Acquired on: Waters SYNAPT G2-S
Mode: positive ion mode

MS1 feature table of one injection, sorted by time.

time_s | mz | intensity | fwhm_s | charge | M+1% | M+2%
97 | 126.970 | 1.1e2 | 21 | - | - | -
97 | 301.142 | 1.1e2 | 15 | - | - | -
98 | 270.886 | 1.7e2 | 77 | - | - | -
98 | 365.105 | 1.6e2 | 20 | - | - | -
98 | 158.973 | 1.5e2 | 30 | - | - | -
98 | 194.938 | 1.4e2 | 17 | - | - | -
98 | 172.980 | 1.4e2 | 11 | - | - | -
98 | 244.867 | 1.4e2 | 20 | - | - | -
98 | 194.907 | 1.1e2 | 11 | - | - | -
100 | 216.941 | 1.8e2 | 59 | - | - | -
100 | 256.895 | 1.3e2 | 5 | - | - | -
100 | 124.956 | 1.2e2 | 46 | - | - | -
100 | 195.930 | 1.2e2 | 16 | - | - | -
100 | 144.982 | 1.1e2 | 8 | - | - | -
100 | 218.108 | 1.1e2 | 13 | - | - | -
101 | 160.965 | 1.9e2 | 51 | - | - | -
101 | 148.018 | 1.3e2 | 69 | - | - | -
101 | 160.121 | 1.2e2 | 11 | - | - | -
101 | 132.970 | 1.2e2 | 39 | - | - | -
101 | 237.221 | 1.2e2 | 27 | - | - | -
102 | 191.142 | 1.4e2 | 45 | - | - | -
102 | 236.878 | 1.4e2 | 15 | - | - | -
102 | 171.977 | 1.2e2 | 40 | - | - | -
102 | 293.847 | 1.2e2 | 7 | - | - | -
102 | 170.915 | 1.2e2 | 6 | - | - | -
102 | 225.131 | 1.2e2 | 5 | - | - | -
103 | 157.047 | 2.9e2 | 11 | - | - | -
103 | 172.942 | 1.7e2 | 41 | - | - | -
103 | 196.002 | 1.4e2 | 49 | - | - | -
103 | 302.819 | 1.4e2 | 58 | - | - | -
103 | 173.931 | 1.3e2 | 14 | - | - | -
103 | 209.927 | 1.2e2 | 10 | - | - | -
104 | 269.918 | 2.1e2 | 70 | - | - | -
104 | 240.886 | 1.6e2 | 46 | - | - | -
104 | 156.889 | 1.5e2 | 34 | - | - | -
104 | 270.917 | 1.3e2 | 55 | - | - | -
104 | 193.908 | 1.3e2 | 21 | - | - | -
104 | 189.935 | 1.2e2 | 11 | - | - | -
104 | 311.167 | 1.2e2 | 25 | - | - | -
105 | 165.902 | 2.4e2 | 20 | - | - | -
